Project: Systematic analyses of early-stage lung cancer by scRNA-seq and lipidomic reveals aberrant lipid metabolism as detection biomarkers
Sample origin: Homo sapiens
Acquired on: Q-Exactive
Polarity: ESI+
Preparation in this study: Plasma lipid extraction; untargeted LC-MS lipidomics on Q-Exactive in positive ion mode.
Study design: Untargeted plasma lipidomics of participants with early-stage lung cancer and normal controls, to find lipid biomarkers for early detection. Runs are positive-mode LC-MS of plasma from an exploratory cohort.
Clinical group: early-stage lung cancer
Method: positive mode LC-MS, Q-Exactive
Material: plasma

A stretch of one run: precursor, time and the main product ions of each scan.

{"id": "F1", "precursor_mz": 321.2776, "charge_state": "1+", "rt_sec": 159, "mass": [55.9768, 91.9317, 95.0858, 102.1280, 127.0736, 139.0731, 147.0801, 209.1514, 209.1719, 210.1544, 211.0967, 215.0489, 256.0468, 278.2194, 293.9723, 294.8183, 303.1354, 304.1415, 305.1348, 321.2766], "int": [2, 9, 2, 2, 3, 2, 2, 100, 2, 4, 2, 2, 2, 2, 2, 2, 3, 2, 4, 70]}

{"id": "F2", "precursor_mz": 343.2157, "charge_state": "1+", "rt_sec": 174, "mass": [59.0613, 301.1420, 302.1454, 303.1471], "int": [100, 30, 14, 2]}

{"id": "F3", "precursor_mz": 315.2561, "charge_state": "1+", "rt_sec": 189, "mass": [57.0707, 59.0612, 63.0845, 71.0864, 80.9484, 88.0765, 91.9338, 95.0862, 106.0865, 114.9606, 174.1050, 197.8645, 203.0468, 252.8139, 259.1104, 272.1550, 277.2642, 278.2679, 279.2801, 280.2834, 315.2569], "int": [1, 3, 1, 2, 1, 2, 1, 2, 2, 1, 1, 1, 3, 2, 2, 1, 15, 6, 100, 17, 19]}

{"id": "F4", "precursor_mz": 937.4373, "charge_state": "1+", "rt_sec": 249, "mass": [73.0640, 91.9298, 114.0107, 245.2155, 298.3153, 300.1458, 301.1419, 302.1437, 659.2896, 660.2932, 875.1017], "int": [3, 26, 3, 3, 3, 5, 100, 14, 99, 21, 3]}

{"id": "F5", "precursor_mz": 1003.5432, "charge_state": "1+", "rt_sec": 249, "mass": [91.9311, 116.9628, 138.9887, 164.8052, 192.9132, 367.2465, 368.2491, 417.1961, 586.7363, 659.2889, 660.2911], "int": [10, 1, 1, 1, 2, 26, 4, 1, 1, 100, 26]}

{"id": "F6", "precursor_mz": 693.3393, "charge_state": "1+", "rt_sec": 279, "mass": [50.9132, 54.0069, 59.0613, 73.0292, 88.1131, 91.9310, 189.0316, 276.9946, 487.1654, 493.1211, 602.5166, 632.7813], "int": [2, 2, 100, 2, 2, 11, 3, 2, 3, 2, 2, 2]}

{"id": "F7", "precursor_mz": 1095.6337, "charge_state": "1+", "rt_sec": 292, "mass": [91.9318, 170.9636, 184.0741, 425.2188, 426.2162, 427.2443, 427.3040, 428.3082, 454.7155, 469.1801, 503.5473, 691.3152, 692.3180, 698.8145, 988.1265], "int": [9, 1, 4, 2, 2, 2, 100, 12, 1, 1, 1, 40, 14, 1, 1]}

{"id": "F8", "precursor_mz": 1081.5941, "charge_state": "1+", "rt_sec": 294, "mass": [81.9627, 86.0974, 91.9274, 91.9325, 184.0742, 379.1017, 413.2692, 598.9318, 691.3146, 692.3182], "int": [2, 2, 3, 11, 9, 3, 3, 3, 100, 33]}

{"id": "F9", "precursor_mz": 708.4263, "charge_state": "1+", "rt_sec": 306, "mass": [59.0613, 73.0292, 88.1128, 91.9299, 102.1291, 188.0841, 203.1069, 259.1469, 259.1696, 260.1733, 306.7599, 312.7293], "int": [41, 2, 4, 4, 2, 4, 15, 2, 100, 10, 2, 2]}

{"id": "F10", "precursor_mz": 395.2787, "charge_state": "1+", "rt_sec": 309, "mass": [59.0613, 395.2779], "int": [100, 66]}

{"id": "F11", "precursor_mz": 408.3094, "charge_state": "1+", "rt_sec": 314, "mass": [81.0193, 89.0606, 94.0271, 108.0427, 122.0581, 136.0739, 150.0894, 164.1050, 178.1205, 192.1362, 206.1521, 220.1677, 221.1754, 222.1808, 236.1626, 248.1623, 250.1783, 251.1817, 266.1732, 362.3037, 391.3439, 406.2934], "int": [100, 6, 39, 9, 6, 10, 11, 13, 14, 8, 12, 6, 44, 8, 19, 7, 87, 10, 28, 9, 4, 7]}

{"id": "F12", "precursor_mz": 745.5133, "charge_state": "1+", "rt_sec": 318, "mass": [56.9657, 59.0613, 73.0292, 89.0605, 91.9297, 131.0017, 149.0127, 175.0468, 295.1942, 296.1969, 313.2056, 313.2428, 314.2088, 331.2164, 332.2199, 369.2329, 387.2424, 388.2480, 415.2373, 416.2401, 625.4741, 699.5091], "int": [2, 51, 3, 3, 5, 2, 1, 2, 22, 2, 100, 2, 9, 51, 6, 9, 8, 1, 48, 8, 3, 5]}

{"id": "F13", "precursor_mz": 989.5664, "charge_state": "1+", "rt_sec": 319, "mass": [86.0969, 88.1134, 91.9281, 91.9344, 125.0001, 184.0739, 353.2668, 390.7140, 452.6959, 659.2887, 660.2935, 677.2970, 700.3129, 914.5069], "int": [6, 1, 6, 4, 2, 20, 7, 1, 1, 100, 25, 5, 1, 4]}

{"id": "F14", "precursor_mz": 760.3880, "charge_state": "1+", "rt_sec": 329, "mass": [59.0115, 59.0612, 73.0292, 73.0474, 73.0769, 74.0973, 75.1005, 89.0606, 91.0580, 91.9335, 93.0545, 149.0449, 167.0562, 184.0736, 197.8379, 233.8703, 234.9244, 239.0954, 299.0622, 300.0633, 645.2487, 760.3912], "int": [1, 4, 4, 6, 2, 100, 3, 3, 14, 8, 2, 3, 3, 20, 2, 2, 2, 3, 14, 4, 3, 8]}

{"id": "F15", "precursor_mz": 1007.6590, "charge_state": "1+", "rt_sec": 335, "mass": [86.0970, 122.8703, 125.0003, 132.9052, 169.9749, 184.0738, 191.2421, 428.9380, 561.7774], "int": [27, 5, 10, 6, 4, 100, 5, 5, 5]}

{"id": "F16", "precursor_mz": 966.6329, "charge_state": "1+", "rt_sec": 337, "mass": [91.9280, 91.9342, 175.1116, 184.0739, 188.0836, 203.1072, 204.1102, 259.1697, 260.1732, 595.2857, 637.4104], "int": [1, 1, 1, 2, 3, 18, 2, 100, 10, 1, 2]}

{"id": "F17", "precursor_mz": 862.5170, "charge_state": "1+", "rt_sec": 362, "mass": [84.1063, 86.0972, 91.9286, 91.9346, 125.0002, 148.0917, 184.0738, 185.9565, 197.9010, 441.5356, 467.1084, 862.5142], "int": [2, 17, 5, 4, 8, 2, 100, 2, 2, 2, 2, 16]}

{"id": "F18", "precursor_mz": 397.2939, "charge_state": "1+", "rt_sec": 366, "mass": [53.9098, 57.9096, 59.0613, 60.0584, 60.0645, 60.0815, 91.9288, 91.9341, 152.8113, 217.9216, 380.3909, 391.4461, 397.2935], "int": [1, 1, 100, 1, 9, 4, 3, 3, 2, 2, 2, 2, 74]}

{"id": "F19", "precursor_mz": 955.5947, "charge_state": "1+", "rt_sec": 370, "mass": [86.0971, 91.9318, 119.1330, 125.0002, 184.0737, 185.0771, 219.1745, 334.9521, 363.3380, 447.1986, 535.2553, 704.8850, 711.9930, 955.5975], "int": [19, 5, 3, 14, 100, 3, 19, 4, 4, 4, 3, 4, 4, 89]}

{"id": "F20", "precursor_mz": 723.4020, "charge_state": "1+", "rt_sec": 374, "mass": [59.0613, 66.0919, 88.1126, 91.9280, 91.9343, 102.1285, 129.9733, 179.1372, 288.2527, 372.9935, 411.3304, 451.2852, 494.2374], "int": [100, 2, 4, 13, 11, 4, 2, 2, 2, 3, 3, 3, 3]}

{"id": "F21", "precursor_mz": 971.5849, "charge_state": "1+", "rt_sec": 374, "mass": [86.0971, 91.1025, 91.9281, 91.9341, 124.9997, 134.8444, 184.0739, 219.1745, 301.1789, 912.9797, 938.5918, 971.5847], "int": [23, 4, 18, 12, 7, 5, 100, 9, 6, 6, 9, 70]}

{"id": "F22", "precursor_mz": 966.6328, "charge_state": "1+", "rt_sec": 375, "mass": [78.8732, 80.8962, 91.9288, 91.9333, 184.0739, 188.0828, 191.1061, 203.1067, 219.1752, 259.1699, 259.1971, 260.1729, 304.8372, 397.3282, 578.8645], "int": [2, 2, 2, 2, 12, 2, 2, 15, 8, 100, 4, 12, 2, 2, 2]}

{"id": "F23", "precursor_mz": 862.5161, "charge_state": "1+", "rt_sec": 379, "mass": [60.0816, 86.0973, 91.9300, 125.0003, 184.0739, 185.0774, 862.5143], "int": [2, 19, 2, 10, 100, 4, 13]}

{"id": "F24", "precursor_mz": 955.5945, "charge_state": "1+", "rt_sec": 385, "mass": [86.0972, 91.9303, 102.9781, 112.9530, 119.0327, 124.9999, 184.0738, 185.0779, 219.1747, 301.1775, 350.6637, 369.2042, 443.2397, 677.3975, 955.5962], "int": [17, 20, 2, 2, 2, 9, 69, 2, 9, 4, 2, 7, 3, 3, 100]}

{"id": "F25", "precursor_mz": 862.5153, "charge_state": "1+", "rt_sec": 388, "mass": [60.0815, 86.0972, 91.9336, 104.1076, 125.0004, 184.0738, 185.0759, 862.5126], "int": [3, 18, 1, 1, 9, 100, 1, 11]}

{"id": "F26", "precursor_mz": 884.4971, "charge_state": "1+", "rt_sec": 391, "mass": [67.0551, 71.0738, 86.0973, 88.1131, 91.9326, 95.0860, 137.8810, 146.9821, 184.0738, 511.2876, 611.4661, 629.3783, 629.4764, 630.4805, 632.4942, 648.2506, 665.4528, 789.4373, 823.8383, 825.4201, 826.4233, 884.4944], "int": [4, 4, 47, 3, 23, 4, 3, 29, 36, 3, 6, 5, 100, 27, 3, 3, 5, 4, 3, 11, 5, 57]}

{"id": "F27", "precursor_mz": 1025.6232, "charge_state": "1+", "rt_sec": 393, "mass": [86.0973, 88.1129, 91.9320, 125.0001, 184.0739, 185.0770, 203.1064, 259.1699, 302.9438, 388.6907, 565.1161, 956.5974, 957.5909, 1014.7902], "int": [28, 2, 17, 10, 100, 3, 2, 17, 2, 2, 2, 9, 8, 3]}

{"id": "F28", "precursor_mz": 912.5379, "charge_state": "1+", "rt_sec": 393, "mass": [83.0498, 86.0971, 107.0497, 125.0002, 146.9821, 149.0605, 163.1123, 184.0739, 185.0773, 197.0730, 219.1745, 259.1694, 415.1747, 505.2005, 527.2986, 561.2634, 653.2486, 655.4879, 656.4965, 671.2623, 727.3211, 765.3838], "int": [18, 30, 24, 5, 5, 5, 40, 100, 5, 25, 29, 28, 21, 38, 6, 23, 11, 16, 6, 18, 17, 6]}

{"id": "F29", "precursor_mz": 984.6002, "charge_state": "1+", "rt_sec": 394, "mass": [86.0974, 125.0003, 184.0739, 188.0837, 203.1071, 204.1104, 259.1410, 259.1696, 260.1732], "int": [5, 1, 18, 4, 19, 2, 1, 100, 13]}

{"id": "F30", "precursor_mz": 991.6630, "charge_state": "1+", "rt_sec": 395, "mass": [71.0738, 86.0721, 86.0972, 91.9272, 91.9335, 101.9370, 125.0003, 184.0739, 185.0771, 259.1696, 314.3267, 564.2484, 603.3657, 638.7933, 697.5011, 699.5137, 700.5112, 953.5745, 954.5820, 955.5641], "int": [3, 2, 31, 3, 10, 2, 14, 100, 2, 3, 2, 2, 2, 2, 2, 7, 3, 14, 16, 10]}

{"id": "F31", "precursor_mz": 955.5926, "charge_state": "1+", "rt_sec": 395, "mass": [86.0972, 91.9281, 91.9342, 104.1075, 125.0003, 184.0738, 185.0773, 219.1748, 259.1710, 260.1740, 301.1786, 357.2053, 369.2038, 427.2491, 443.2416, 473.2541, 677.4043, 678.4081, 703.4193, 704.4265, 734.4403, 955.5936], "int": [10, 1, 1, 1, 5, 45, 3, 7, 2, 1, 5, 1, 6, 2, 4, 2, 6, 2, 4, 1, 1, 100]}

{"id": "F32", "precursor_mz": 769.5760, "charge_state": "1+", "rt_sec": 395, "mass": [59.0611, 88.1126, 91.9283, 91.9345, 163.0142, 184.0740, 259.1702, 316.8460, 329.2430, 330.2481, 343.2598, 371.2519, 428.2802, 429.2766, 430.2822, 462.3290, 463.3215, 485.3036, 503.3149, 579.6401, 639.3893, 769.5756], "int": [4, 1, 4, 2, 2, 3, 1, 1, 21, 4, 3, 1, 2, 15, 1, 1, 11, 1, 3, 1, 1, 100]}

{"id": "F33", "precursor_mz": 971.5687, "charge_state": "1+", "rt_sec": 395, "mass": [71.0738, 86.0972, 87.1002, 91.9289, 98.9851, 104.1076, 107.9534, 124.9999, 184.0739, 185.0776, 198.0887, 219.1760, 259.1719, 574.5087, 680.6447, 763.4835, 897.5182, 898.5179, 938.5925, 971.5690], "int": [1, 25, 1, 4, 1, 2, 1, 10, 100, 5, 1, 1, 1, 1, 1, 1, 5, 1, 2, 60]}

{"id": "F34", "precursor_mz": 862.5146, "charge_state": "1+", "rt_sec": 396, "mass": [60.0817, 71.0734, 86.0972, 104.1075, 125.0003, 184.0738, 185.0772, 862.5153], "int": [3, 1, 19, 2, 10, 100, 2, 13]}

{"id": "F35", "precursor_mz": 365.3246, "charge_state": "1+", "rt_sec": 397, "mass": [63.0425, 81.0528, 88.1129, 91.9315, 99.0636, 104.9173, 141.0417, 184.7812, 218.2790, 347.3152, 365.3246], "int": [1, 4, 1, 3, 14, 1, 1, 1, 1, 1, 100]}

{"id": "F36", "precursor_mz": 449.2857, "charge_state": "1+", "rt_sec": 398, "mass": [57.0707, 59.0613, 71.0864, 85.1017, 90.9774, 91.9317, 149.0237, 150.0272, 167.0341, 329.2441, 381.2982, 382.3016, 403.2807], "int": [3, 23, 4, 3, 73, 4, 19, 10, 3, 2, 100, 22, 3]}

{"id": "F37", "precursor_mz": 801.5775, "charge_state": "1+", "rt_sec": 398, "mass": [56.9658, 91.9312, 112.9916, 131.0022, 149.0126, 175.0460, 177.0434, 184.0741, 323.2256, 324.2306, 341.2369, 342.2404, 359.2475, 360.2495, 397.2633, 415.2743, 443.2684, 444.2707, 663.5261, 664.5258, 681.5353, 755.5753], "int": [2, 2, 1, 3, 2, 2, 2, 2, 27, 2, 100, 11, 32, 5, 7, 9, 44, 5, 4, 2, 3, 4]}

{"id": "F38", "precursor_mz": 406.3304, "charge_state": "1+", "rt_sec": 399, "mass": [63.0426, 81.0530, 99.0635, 291.2882, 347.3157, 360.3245, 364.3240, 365.3244, 366.3279, 406.3297], "int": [2, 2, 11, 1, 1, 2, 3, 100, 19, 9]}

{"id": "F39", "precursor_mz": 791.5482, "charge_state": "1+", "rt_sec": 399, "mass": [56.9657, 86.0971, 112.9912, 131.0019, 149.0125, 184.0738, 323.2257, 324.2308, 341.2370, 342.2402, 359.2475, 360.2513, 397.2631, 415.2743, 416.2757, 433.2396, 663.5264, 664.5264, 681.5358, 755.5692, 756.5684, 791.5485], "int": [3, 3, 2, 3, 3, 16, 27, 3, 100, 11, 31, 3, 9, 14, 2, 8, 6, 2, 7, 10, 4, 4]}

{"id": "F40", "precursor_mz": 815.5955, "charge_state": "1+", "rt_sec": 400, "mass": [56.9657, 86.0969, 91.9302, 112.9916, 184.0739, 190.9452, 191.0239, 323.2261, 324.2310, 341.2371, 342.2406, 359.2478, 360.2513, 397.2625, 415.2772, 457.2847, 458.2913, 631.4916, 632.4893, 663.5231, 681.5270, 755.5767], "int": [3, 5, 8, 2, 10, 3, 2, 25, 2, 100, 11, 34, 2, 6, 7, 58, 8, 6, 5, 4, 3, 2]}

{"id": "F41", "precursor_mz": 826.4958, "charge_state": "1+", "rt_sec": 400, "mass": [73.0291, 85.1021, 86.0971, 88.9982, 91.9320, 104.9409, 125.0004, 184.0734, 329.2436, 330.2452, 341.2384, 390.2830, 428.8291, 432.1892, 450.2025, 472.0124, 476.2219, 591.9742, 635.3035, 643.6830, 753.4718, 826.5023], "int": [3, 3, 7, 30, 14, 3, 3, 43, 80, 4, 5, 4, 3, 24, 14, 4, 6, 3, 3, 4, 5, 100]}

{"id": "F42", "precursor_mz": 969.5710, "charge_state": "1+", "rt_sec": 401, "mass": [71.0735, 75.9170, 81.0704, 86.0973, 91.9323, 125.0006, 153.8940, 184.0739, 185.0780, 259.1709, 275.8285, 341.2389, 369.3506, 527.2617, 540.2455, 551.1149, 649.2110, 694.1001, 748.4235, 969.5723], "int": [2, 1, 1, 19, 11, 8, 1, 68, 2, 2, 1, 2, 1, 3, 1, 2, 2, 2, 2, 100]}

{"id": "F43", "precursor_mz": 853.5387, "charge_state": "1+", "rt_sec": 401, "mass": [86.0971, 91.9319, 131.0023, 135.0305, 149.0125, 167.0235, 172.9534, 184.0740, 210.9594, 228.9692, 246.9796, 323.2267, 341.2375, 341.3039, 342.2411, 359.2472, 415.2729, 477.2187, 495.2321, 496.2346, 536.2611, 853.5339], "int": [2, 10, 7, 1, 11, 4, 2, 15, 2, 30, 34, 10, 33, 1, 2, 12, 1, 2, 100, 17, 1, 7]}

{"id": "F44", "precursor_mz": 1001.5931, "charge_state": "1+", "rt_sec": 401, "mass": [86.0971, 91.9318, 125.0009, 184.0739, 188.0844, 203.1070, 204.1104, 259.1697, 260.1730, 261.1763, 381.2977, 635.3943, 636.3997, 643.2938, 643.4044, 644.2971], "int": [4, 2, 1, 12, 4, 18, 3, 100, 19, 2, 3, 2, 2, 95, 1, 19]}

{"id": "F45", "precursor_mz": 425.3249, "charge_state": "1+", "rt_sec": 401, "mass": [57.0709, 71.0864, 81.0531, 81.0706, 85.0289, 85.1018, 88.1128, 91.9286, 95.0861, 99.0634, 109.1016, 347.3146, 364.3239, 365.3245, 366.3280, 382.3015, 383.3046, 384.3076, 425.3273], "int": [3, 4, 3, 2, 2, 2, 3, 2, 2, 11, 2, 2, 4, 100, 17, 5, 33, 10, 13]}

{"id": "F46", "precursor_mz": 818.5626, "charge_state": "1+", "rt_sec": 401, "mass": [91.9282, 91.9340, 95.0859, 131.0023, 149.0125, 184.0736, 192.9421, 194.9397, 323.2253, 341.2370, 341.3041, 342.2403, 345.2297, 359.2474, 360.2507, 397.2610, 415.2744, 459.2931, 460.2589, 461.2611, 478.2750, 818.5717], "int": [3, 3, 2, 3, 8, 11, 9, 2, 26, 100, 3, 19, 2, 32, 3, 6, 2, 2, 63, 11, 2, 6]}

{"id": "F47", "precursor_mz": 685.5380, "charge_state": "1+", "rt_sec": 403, "mass": [73.0477, 91.0581, 91.9309, 167.0557, 225.0439, 239.0959, 327.2277, 328.2309, 359.0296, 360.0303, 381.2985, 429.0897, 430.0905, 643.2938, 644.2974, 645.2999], "int": [3, 4, 2, 1, 1, 1, 29, 4, 2, 1, 1, 1, 1, 57, 100, 23]}

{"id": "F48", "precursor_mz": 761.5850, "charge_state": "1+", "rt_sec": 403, "mass": [57.0706, 60.0818, 71.0863, 74.0972, 81.0707, 86.0972, 91.9275, 91.9332, 95.0860, 125.0004, 140.0686, 141.0720, 173.0404, 184.0739, 185.0776, 341.3053, 401.2849, 419.2943, 629.5301, 667.5483, 741.5759, 761.5768], "int": [2, 4, 2, 2, 2, 25, 2, 5, 3, 17, 27, 2, 2, 100, 9, 10, 12, 2, 2, 4, 4, 7]}

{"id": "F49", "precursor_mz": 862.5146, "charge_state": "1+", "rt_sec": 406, "mass": [60.0816, 71.0735, 86.0971, 125.0003, 184.0737, 185.0771, 643.4880, 862.5148], "int": [4, 1, 20, 9, 100, 3, 1, 14]}

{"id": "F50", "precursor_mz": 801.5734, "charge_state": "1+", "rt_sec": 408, "mass": [59.0611, 72.9078, 88.1128, 91.9297, 182.1907, 184.0385, 184.0740, 217.2582, 269.7939, 280.0423, 323.2244, 324.2277, 341.2373, 342.2398, 359.2475, 397.2638, 443.2681, 444.2679, 630.8304, 755.5615], "int": [15, 3, 3, 15, 14, 3, 14, 3, 4, 4, 31, 4, 100, 12, 32, 4, 45, 5, 3, 4]}

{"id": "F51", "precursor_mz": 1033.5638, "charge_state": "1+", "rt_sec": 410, "mass": [86.0971, 91.9317, 114.9174, 125.0002, 184.0738, 236.8157, 301.1418, 413.2668, 414.2703, 440.3857, 643.2944, 644.2982], "int": [11, 9, 2, 2, 43, 2, 8, 79, 12, 2, 100, 21]}

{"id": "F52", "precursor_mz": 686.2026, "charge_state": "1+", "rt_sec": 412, "mass": [59.0613, 73.0477, 91.0581, 91.9317, 149.0453, 167.0555, 225.0432, 239.0960, 285.0103, 355.0709, 356.0719, 359.0279, 360.0302, 361.0279, 429.0873, 430.0901, 431.0883, 643.2956, 644.2974, 645.3007, 646.3032, 686.2047], "int": [3, 9, 17, 5, 3, 5, 6, 3, 2, 3, 3, 6, 5, 4, 4, 6, 7, 8, 100, 45, 4, 4]}

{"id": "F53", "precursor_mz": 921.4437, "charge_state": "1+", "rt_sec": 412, "mass": [86.0972, 99.1211, 125.0005, 155.1586, 184.0739, 301.1419, 643.2002, 643.2952, 644.2970], "int": [8, 4, 6, 4, 63, 44, 5, 100, 27]}

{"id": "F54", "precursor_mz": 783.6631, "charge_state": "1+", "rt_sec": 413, "mass": [58.9527, 59.0613, 62.0436, 86.0974, 88.1128, 91.9313, 131.0737, 162.1994, 173.8903, 184.0740, 414.3084, 472.9644, 504.7183, 540.3290, 540.4925], "int": [3, 100, 4, 4, 5, 21, 4, 5, 4, 44, 5, 5, 4, 5, 5]}

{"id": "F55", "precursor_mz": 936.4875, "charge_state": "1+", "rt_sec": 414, "mass": [86.0974, 91.9281, 91.9333, 125.0003, 184.0740, 185.0780, 241.7382, 263.2915, 270.1519, 330.4113, 569.8327, 649.4615, 936.4962], "int": [27, 4, 6, 14, 100, 5, 2, 3, 2, 3, 3, 3, 19]}

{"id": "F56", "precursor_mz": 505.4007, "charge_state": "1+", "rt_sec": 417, "mass": [56.9500, 57.0708, 59.0613, 88.1127, 91.9302, 99.0809, 102.1284, 117.0022, 121.8809, 164.9207, 203.8478, 274.8695, 299.2223, 327.2551, 447.2482, 464.3749, 465.3196], "int": [1, 2, 100, 3, 2, 2, 3, 1, 1, 2, 2, 1, 3, 1, 2, 2, 36]}

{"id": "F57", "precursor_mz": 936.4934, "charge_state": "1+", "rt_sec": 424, "mass": [65.0973, 67.9463, 86.0972, 91.9298, 110.0425, 125.0003, 148.9693, 184.0739, 223.0907, 338.2559, 542.1066, 633.8901, 936.4916], "int": [2, 2, 25, 22, 2, 5, 2, 100, 3, 2, 2, 3, 17]}

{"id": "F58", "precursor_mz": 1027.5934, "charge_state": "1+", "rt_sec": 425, "mass": [86.0972, 91.9297, 125.0005, 184.0739, 307.8040, 640.7046, 846.3679, 1027.5953], "int": [14, 6, 6, 57, 4, 5, 5, 100]}

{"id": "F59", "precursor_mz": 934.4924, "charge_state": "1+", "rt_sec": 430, "mass": [86.0972, 91.9292, 91.9348, 125.0003, 184.0738, 347.0861, 375.8494, 437.7998, 445.1930, 516.8433, 664.3237, 934.4805], "int": [29, 18, 6, 17, 100, 3, 3, 4, 3, 4, 3, 19]}

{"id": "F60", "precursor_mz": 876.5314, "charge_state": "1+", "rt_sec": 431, "mass": [75.9620, 86.0974, 91.9327, 101.0637, 104.1084, 125.0001, 166.0003, 184.0738, 262.7788, 280.8297, 327.3285, 327.9649, 876.5231], "int": [2, 19, 5, 2, 3, 10, 3, 100, 3, 2, 2, 3, 11]}
